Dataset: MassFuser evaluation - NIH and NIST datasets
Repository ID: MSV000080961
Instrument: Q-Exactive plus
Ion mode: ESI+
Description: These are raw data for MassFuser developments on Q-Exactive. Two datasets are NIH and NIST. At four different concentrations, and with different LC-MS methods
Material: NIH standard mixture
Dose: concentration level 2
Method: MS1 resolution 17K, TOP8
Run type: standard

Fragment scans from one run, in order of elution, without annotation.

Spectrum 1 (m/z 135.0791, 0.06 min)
strong (>30%): 93.045 94.053 135.079
medium (5-30%): 84.032
weak (<5%): 95.060 83.024 95.056 56.037 68.037 81.045 67.042

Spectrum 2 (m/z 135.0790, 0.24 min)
strong (>30%): 93.045 94.053 135.079
medium (5-30%): 84.032
weak (<5%): 95.056 95.061 83.024 68.037 56.037 67.042

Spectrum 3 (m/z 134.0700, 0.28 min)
strong (>30%): 93.045 94.052 134.071
medium (5-30%): 84.032
weak (<5%): 95.060 83.024 56.037 109.040 81.045

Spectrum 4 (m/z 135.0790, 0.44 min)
strong (>30%): 93.045 94.053 135.079
medium (5-30%): 84.032
weak (<5%): 83.024 95.056 95.060 68.037 56.037 67.042

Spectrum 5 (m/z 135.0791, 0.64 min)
strong (>30%): 93.045 94.053 135.079
medium (5-30%): 84.032
weak (<5%): 95.061 83.024 95.056 68.037 56.037 67.042

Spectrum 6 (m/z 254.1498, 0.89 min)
strong (>30%): 192.066
medium (5-30%): 174.055 213.923 90.977 193.070
weak (<5%): 148.040 146.060 183.912 226.954 101.003 137.004 231.934 87.044 175.059

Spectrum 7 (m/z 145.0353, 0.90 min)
strong (>30%): 84.960 122.019 121.966
medium (5-30%): 102.970 120.981 62.929 97.008
weak (<5%): 118.967 103.956 56.965 85.040 85.963 100.112 90.948

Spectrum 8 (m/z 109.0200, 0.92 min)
strong (>30%): 86.004 87.004 95.009
medium (5-30%): 76.998 56.965 77.999 79.021 96.010
weak (<5%): 62.019 63.998 90.948 71.930 72.937 74.976

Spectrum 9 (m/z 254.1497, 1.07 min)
strong (>30%): 192.066
medium (5-30%): 174.055 213.922 90.977 193.069
weak (<5%): 148.039 146.060 236.939 231.934 117.998 55.935 136.008 226.955 58.961

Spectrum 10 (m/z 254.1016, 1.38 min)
strong (>30%): 213.923 209.045
medium (5-30%): 90.977 99.987 231.934 183.913 226.954 201.922 117.998 236.939 87.965 169.934 55.935 185.888

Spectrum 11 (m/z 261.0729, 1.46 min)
strong (>30%): 243.063 237.909
medium (5-30%): 84.960 221.080 244.067 255.919
weak (<5%): 243.039 90.977 126.079 146.146 193.970 161.168

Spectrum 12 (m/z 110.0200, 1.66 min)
strong (>30%): 87.004
medium (5-30%): 86.003 88.004 96.009 56.965 77.999 79.018 95.009 97.010
weak (<5%): 88.023 76.998 72.937 60.045 105.004

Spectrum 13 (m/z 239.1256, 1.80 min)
strong (>30%): 239.125 165.054
medium (5-30%): 89.060 103.980 215.920
weak (<5%): 67.020 75.047 64.056

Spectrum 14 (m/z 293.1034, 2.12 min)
strong (>30%): 293.105 131.049
medium (5-30%): 232.928 190.062 227.938 108.058 125.023 96.987 73.037

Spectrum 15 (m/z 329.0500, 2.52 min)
strong (>30%): 127.086 126.079
medium (5-30%): 111.055 301.050 265.003 318.124 227.070 232.030 261.105 242.012 283.011 128.922 154.074
weak (<5%): 163.075

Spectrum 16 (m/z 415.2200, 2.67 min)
strong (>30%): 415.224 174.091
medium (5-30%): 254.139 89.060 361.860 168.989 361.107 68.009 140.856
weak (<5%): 60.064

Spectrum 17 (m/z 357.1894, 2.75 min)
strong (>30%): 192.102 357.189
medium (5-30%): 193.106 165.091 178.086 189.076 90.977 190.084
weak (<5%): 151.076 166.094 188.071 149.060 150.066 179.089

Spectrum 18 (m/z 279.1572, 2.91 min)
strong (>30%): 149.023 219.057 220.146
medium (5-30%): 200.919 279.158 256.908 80.948 228.912 246.923 193.084 56.957 53.987

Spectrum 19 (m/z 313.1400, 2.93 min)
strong (>30%): 163.076 133.065
medium (5-30%): 107.049 145.065 123.044 164.080 276.942

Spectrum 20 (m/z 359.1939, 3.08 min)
strong (>30%): 193.105 192.103 194.108 359.196 166.094
medium (5-30%): 167.096 165.091 195.111
weak (<5%): 271.087

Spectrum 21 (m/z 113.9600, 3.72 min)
strong (>30%): 72.937 71.029 90.948
medium (5-30%): 96.081 113.964 55.935 80.034 91.001 108.958
weak (<5%): 79.054 70.065 90.001 97.084 91.058

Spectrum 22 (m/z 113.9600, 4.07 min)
strong (>30%): 72.937 71.029 90.948
medium (5-30%): 96.081 55.935 113.964 80.035 108.958 91.001
weak (<5%): 69.070 90.001 71.930 70.065 62.024

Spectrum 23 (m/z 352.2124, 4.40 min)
strong (>30%): 337.130 336.123 308.126 287.023 295.060
medium (5-30%): 322.107 231.029 229.119 305.034 157.105 144.996 344.920 229.214 126.905

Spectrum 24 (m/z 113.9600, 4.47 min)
strong (>30%): 71.029 72.937 90.948
medium (5-30%): 80.035 96.081 91.001 55.935 113.964 90.001 62.024
weak (<5%): 108.958 79.054 100.024 97.065

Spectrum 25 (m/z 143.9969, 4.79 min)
strong (>30%): 84.960 79.018 122.019 88.023
medium (5-30%): 102.970 121.966 70.013 120.024 120.981 56.965 97.008
weak (<5%): 85.040 116.972 81.014

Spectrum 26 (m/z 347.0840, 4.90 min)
strong (>30%): 149.060 317.030
medium (5-30%): 123.044 287.053 80.948 314.039 161.876 325.046 71.877 244.776 61.043 146.000 101.004 67.078

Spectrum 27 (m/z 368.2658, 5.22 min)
strong (>30%): 101.060
medium (5-30%): 59.050
weak (<5%): 357.378 87.037

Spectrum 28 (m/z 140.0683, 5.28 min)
strong (>30%): 140.068 56.965 116.966 74.097 116.972
medium (5-30%): 134.997 116.985 80.945 98.975 86.004
weak (<5%): 111.969 98.984 58.961 57.935

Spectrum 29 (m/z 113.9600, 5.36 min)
strong (>30%): 71.029 72.937 90.948
medium (5-30%): 96.081 80.035 91.001 55.935 113.964 90.001 99.006
weak (<5%): 62.024 70.065 108.958 100.024

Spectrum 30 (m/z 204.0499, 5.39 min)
strong (>30%): 181.033 84.960 190.038
medium (5-30%): 139.982 109.065 180.985 136.010 128.951 169.034 160.029 127.005 181.993 56.966 146.962

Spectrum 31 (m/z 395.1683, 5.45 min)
strong (>30%): 147.044 395.168
medium (5-30%): 204.102 275.174 363.142 148.048 119.050 170.122 181.194 312.856 115.134
weak (<5%): 65.082 55.037

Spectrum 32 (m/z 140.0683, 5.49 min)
strong (>30%): 140.068 74.097 56.965 116.966 116.972
medium (5-30%): 116.985 134.997 98.975 80.945 86.004 98.984 58.961
weak (<5%): 111.968 57.935

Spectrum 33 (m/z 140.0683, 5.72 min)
strong (>30%): 140.068 74.097 56.965 116.972 116.966
medium (5-30%): 134.996 98.976 116.985 86.004 80.945 57.935 114.089
weak (<5%): 58.961 98.984

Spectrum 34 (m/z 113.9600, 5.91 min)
strong (>30%): 71.029 72.937
medium (5-30%): 90.948 80.034 96.081 91.001 55.935 99.006 113.963 90.001 108.958
weak (<5%): 79.054 100.006 70.065

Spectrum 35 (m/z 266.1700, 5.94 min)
strong (>30%): 266.172
medium (5-30%): 249.102 220.905 87.044 237.909

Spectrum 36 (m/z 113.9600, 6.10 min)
strong (>30%): 71.029 72.937
medium (5-30%): 80.035 90.948 96.081 91.001 55.935 90.001 113.964 100.024 62.024
weak (<5%): 100.006 79.054 108.959

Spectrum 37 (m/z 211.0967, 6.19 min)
strong (>30%): 211.098 155.034 193.086 151.038 85.065
medium (5-30%): 123.044 58.961 117.998 139.039 99.987 127.075 165.092 67.055 200.038

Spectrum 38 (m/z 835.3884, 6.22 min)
strong (>30%): 220.070 457.220 177.053 219.064
medium (5-30%): 489.515 221.077 445.671 124.833

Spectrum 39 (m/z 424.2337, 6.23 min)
strong (>30%): 379.175
medium (5-30%): 90.977 380.178 158.965
weak (<5%): 347.188 220.935 206.058 162.124 333.694

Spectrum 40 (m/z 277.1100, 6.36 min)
strong (>30%): 213.923 277.106 99.987 117.998
medium (5-30%): 211.984 231.933 236.939 229.995 190.062 183.912 188.968 217.085 245.080 58.961

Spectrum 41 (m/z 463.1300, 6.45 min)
strong (>30%): 219.065 177.043
medium (5-30%): 195.055 84.960 56.965 377.089 143.002 161.013 435.139 217.075 321.027 159.034 277.112 250.826

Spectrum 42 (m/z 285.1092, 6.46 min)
strong (>30%): 285.109
medium (5-30%): 199.076 137.060 61.073

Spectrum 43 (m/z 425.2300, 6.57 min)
strong (>30%): 425.226 212.090
medium (5-30%): 101.060 90.977 158.964
weak (<5%): 236.125 404.473 183.168 217.872 98.903 117.890 66.986 51.941

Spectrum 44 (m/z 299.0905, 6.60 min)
strong (>30%): 299.091 284.067
medium (5-30%): 72.081
weak (<5%): 284.034 271.062 285.072 155.105 241.929 273.186 205.241

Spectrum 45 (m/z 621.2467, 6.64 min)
strong (>30%): 291.062 353.173
medium (5-30%): 89.060 292.066 133.086
weak (<5%): 73.029 144.920 591.638 203.127 177.113 400.304 148.955 50.971

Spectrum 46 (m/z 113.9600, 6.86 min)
strong (>30%): 71.029 72.937
medium (5-30%): 80.035 90.948 96.081 91.001 90.001 62.024 55.935 99.006
weak (<5%): 108.958 79.054 70.065 69.070

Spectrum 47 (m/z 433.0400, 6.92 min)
strong (>30%): 347.044
medium (5-30%): 329.034 365.055
weak (<5%): 89.060 335.051 311.022 348.046 391.153 179.923 61.914

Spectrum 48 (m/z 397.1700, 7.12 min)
strong (>30%): 165.055 233.081
medium (5-30%): 337.141 292.106
weak (<5%): 188.851 166.059 268.797

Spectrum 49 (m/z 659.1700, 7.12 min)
strong (>30%): 385.090
medium (5-30%): 325.068 386.090
weak (<5%): 602.726 190.834 332.798 132.025

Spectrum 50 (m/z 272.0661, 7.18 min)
strong (>30%): 272.067
medium (5-30%): 254.248 228.043 199.040 257.046
weak (<5%): 195.138 240.233 255.160 192.913 261.077 229.050 208.956 114.922 56.929

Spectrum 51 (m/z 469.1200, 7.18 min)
strong (>30%): 368.070 386.081
medium (5-30%): 350.061 299.001 340.038 292.208 354.912 162.803 62.044

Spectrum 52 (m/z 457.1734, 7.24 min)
strong (>30%): 125.023 457.173 229.097
medium (5-30%): 220.071 244.098 160.076 214.087 177.053 128.954 319.051 284.244 221.226 283.300 140.037

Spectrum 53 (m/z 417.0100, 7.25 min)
strong (>30%): 339.990 366.978 355.013
medium (5-30%): 340.998 197.081 111.080 367.980
weak (<5%): 356.016 155.070 323.996 320.044 280.131 97.065 55.933

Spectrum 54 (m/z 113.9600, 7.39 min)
strong (>30%): 71.029 72.937
medium (5-30%): 80.035 91.001 90.948 96.081 55.935 90.001 99.006
weak (<5%): 113.964 70.066 100.006 72.081 79.054

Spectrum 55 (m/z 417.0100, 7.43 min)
strong (>30%): 339.990 366.977 340.997 355.013
medium (5-30%): 320.044 367.980
weak (<5%): 338.983 356.014 341.034 310.985 351.951 324.966 72.081 231.813

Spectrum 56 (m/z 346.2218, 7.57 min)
strong (>30%): 223.060
medium (5-30%): 330.101 80.948 151.039 309.072 269.138
weak (<5%): 98.070 209.119 251.058 69.042 233.940 99.073

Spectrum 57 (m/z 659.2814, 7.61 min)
strong (>30%): 365.100
medium (5-30%): 366.103 318.278 350.076
weak (<5%): 335.053 571.915 343.117 194.106 177.196 206.905 58.920

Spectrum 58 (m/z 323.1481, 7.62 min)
strong (>30%): 323.149 206.929 224.940
medium (5-30%): 203.033 189.128 267.066 133.065 269.281 188.917
weak (<5%): 53.040

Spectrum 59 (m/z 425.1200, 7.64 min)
strong (>30%): 397.128 90.977
medium (5-30%): 425.125 158.966 337.109 81.070 88.892

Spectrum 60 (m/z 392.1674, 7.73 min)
strong (>30%): 223.060 149.024
medium (5-30%): 327.050 224.064 71.086 150.027 151.039
weak (<5%): 57.070 197.082 175.797 167.034 359.046 230.979 157.043

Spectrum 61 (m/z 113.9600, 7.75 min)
strong (>30%): 71.029
medium (5-30%): 72.937 80.035 90.948 96.081 91.001 90.001 55.935 100.006
weak (<5%): 99.006 113.964 100.024 72.081 62.024

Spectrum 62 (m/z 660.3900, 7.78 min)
strong (>30%): 318.279 343.118
medium (5-30%): 300.268 319.282 89.059
weak (<5%): 380.027 138.863 440.752 186.876 124.133 103.028 175.867

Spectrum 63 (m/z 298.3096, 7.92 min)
strong (>30%): 298.310 123.044 107.049 280.299
medium (5-30%): 189.128
weak (<5%): 232.928 252.935 82.110 60.999

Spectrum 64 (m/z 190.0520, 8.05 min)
strong (>30%): 167.036 158.031 167.977
medium (5-30%): 139.982 91.054 116.966 148.977 166.987 105.963 121.966 149.961 145.041 56.965 176.041

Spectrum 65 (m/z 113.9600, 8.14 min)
strong (>30%): 71.029
medium (5-30%): 72.937 91.001 80.035 96.081 90.948 90.001 55.935 100.024 99.006
weak (<5%): 113.964 100.006 62.024 71.930

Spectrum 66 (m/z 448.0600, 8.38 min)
strong (>30%): 339.990 366.977 355.013
medium (5-30%): 83.049 399.004 269.081 367.982 340.994 320.046 401.200
weak (<5%): 201.018 356.018 62.061 369.134

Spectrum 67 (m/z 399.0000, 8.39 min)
strong (>30%): 339.990 366.978
medium (5-30%): 355.014 340.994 367.979
weak (<5%): 324.966 320.045 231.029 111.044 129.055 163.039 71.086 173.886 338.982

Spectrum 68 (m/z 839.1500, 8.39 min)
strong (>30%): 409.126
medium (5-30%): 83.049 410.130 225.016 207.100 185.117 453.013
weak (<5%): 577.240 662.307 523.035 657.431 55.055 699.426 652.786

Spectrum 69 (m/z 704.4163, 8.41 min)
strong (>30%): 318.279
medium (5-30%): 300.268 319.282
weak (<5%): 301.272 170.190

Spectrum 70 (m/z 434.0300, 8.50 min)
strong (>30%): 341.988 368.974 342.991
medium (5-30%): 357.011 343.985 369.978 231.029 370.972 358.013 359.010 83.049 322.042
weak (<5%): 340.983 326.965

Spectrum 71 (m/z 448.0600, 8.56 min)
strong (>30%): 339.990 366.977 355.014
medium (5-30%): 399.004 340.993 320.045 367.981 356.018
weak (<5%): 338.982 400.008 323.996

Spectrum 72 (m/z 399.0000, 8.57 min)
strong (>30%): 339.990 366.977
medium (5-30%): 355.013 340.993 320.045 163.039 324.966
weak (<5%): 161.132 201.164 231.029 367.983 338.984 351.954 133.101

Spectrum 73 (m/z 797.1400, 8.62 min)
strong (>30%): 453.012
medium (5-30%): 367.115 267.062 454.013 392.989 455.015
weak (<5%): 240.154 517.204 247.300 316.237 272.977 314.198 242.913

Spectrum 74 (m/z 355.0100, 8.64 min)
strong (>30%): 355.014 339.990
medium (5-30%): 320.044 340.995
weak (<5%): 308.900 323.993 329.898 156.106 164.842

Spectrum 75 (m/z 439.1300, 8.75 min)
strong (>30%): 439.137
medium (5-30%): 254.018 238.996 83.049 255.025 339.085 207.099
weak (<5%): 91.930 216.889 389.248 75.009 190.022 136.828

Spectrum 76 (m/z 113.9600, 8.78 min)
strong (>30%): 71.029
medium (5-30%): 72.937 80.035 91.001 90.001 96.081 90.948 55.935 100.006
weak (<5%): 71.930 100.024 70.065 113.963 79.055

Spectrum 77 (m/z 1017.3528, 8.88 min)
strong (>30%): 439.136
medium (5-30%): 254.019 440.141 255.026 238.995 83.049 207.099
weak (<5%): 339.084

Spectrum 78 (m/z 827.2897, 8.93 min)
strong (>30%): 439.136 411.142
medium (5-30%): 440.140 254.019 255.026 412.144 83.049 238.995 207.099 225.016
weak (<5%): 339.084 209.115 309.072 85.065

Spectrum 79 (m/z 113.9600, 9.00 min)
strong (>30%): 71.029
medium (5-30%): 72.937 80.035 91.001 96.081 90.948 90.001 55.935 62.024 71.930 100.006 99.006
weak (<5%): 100.024 79.055

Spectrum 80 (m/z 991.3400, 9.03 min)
strong (>30%): 439.137
medium (5-30%): 254.018 440.137 255.026 83.049 238.995 207.100
weak (<5%): 339.084 320.166 446.697 457.180 179.879

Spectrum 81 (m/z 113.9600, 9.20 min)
strong (>30%): 71.029
medium (5-30%): 72.937 91.001 80.035 96.081 90.001 90.948 55.935 99.006 100.006
weak (<5%): 62.024 79.054 71.930 113.964

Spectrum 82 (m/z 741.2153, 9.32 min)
strong (>30%): 267.062
medium (5-30%): 367.114 268.066
weak (<5%): 511.221 135.119 53.987

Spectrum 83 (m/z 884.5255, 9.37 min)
strong (>30%): 58.066 360.191 445.243 275.138
medium (5-30%): 446.251 121.151 336.781 285.772 257.175

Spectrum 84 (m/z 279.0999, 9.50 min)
strong (>30%): 279.100
medium (5-30%): 149.023 236.083 213.923 219.057 214.924 80.948
weak (<5%): 264.080 231.935 107.859 219.018

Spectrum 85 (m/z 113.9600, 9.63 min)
strong (>30%): 71.029
medium (5-30%): 91.001 72.937 80.035 90.001 96.081 90.948 99.006 55.935 100.006
weak (<5%): 71.930 69.070 79.055 70.065

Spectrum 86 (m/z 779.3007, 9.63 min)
strong (>30%): 441.152
medium (5-30%): 58.066 442.155 254.019
weak (<5%): 238.995 360.193 474.665 242.114 255.026 635.229 231.030 165.988 74.015 530.904

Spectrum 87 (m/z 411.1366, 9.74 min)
strong (>30%): 309.073
medium (5-30%): 411.141 225.016 224.008 310.076 105.034
weak (<5%): 159.982 135.116 393.167 121.101 247.133 335.975 223.126

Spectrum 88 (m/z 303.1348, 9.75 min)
strong (>30%): 303.135 157.063
medium (5-30%): 226.894 208.883 280.866
weak (<5%): 158.067 251.925 88.076 87.929

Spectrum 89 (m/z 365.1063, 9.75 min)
strong (>30%): 219.033 191.038 84.960
medium (5-30%): 237.043 206.929 209.049 224.940 318.927 319.102 220.036
weak (<5%): 249.044 337.110 192.042 315.145

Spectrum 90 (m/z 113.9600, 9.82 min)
strong (>30%): 71.029
medium (5-30%): 72.937 91.001 80.034 96.081 90.001 90.948 55.935 99.006 100.006 71.929
weak (<5%): 79.054 100.024 113.964

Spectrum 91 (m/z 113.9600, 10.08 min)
strong (>30%): 71.029
medium (5-30%): 80.035 72.937 91.001 90.001 96.081 99.006 90.948 55.935 100.006
weak (<5%): 62.024 71.930 100.024 72.081
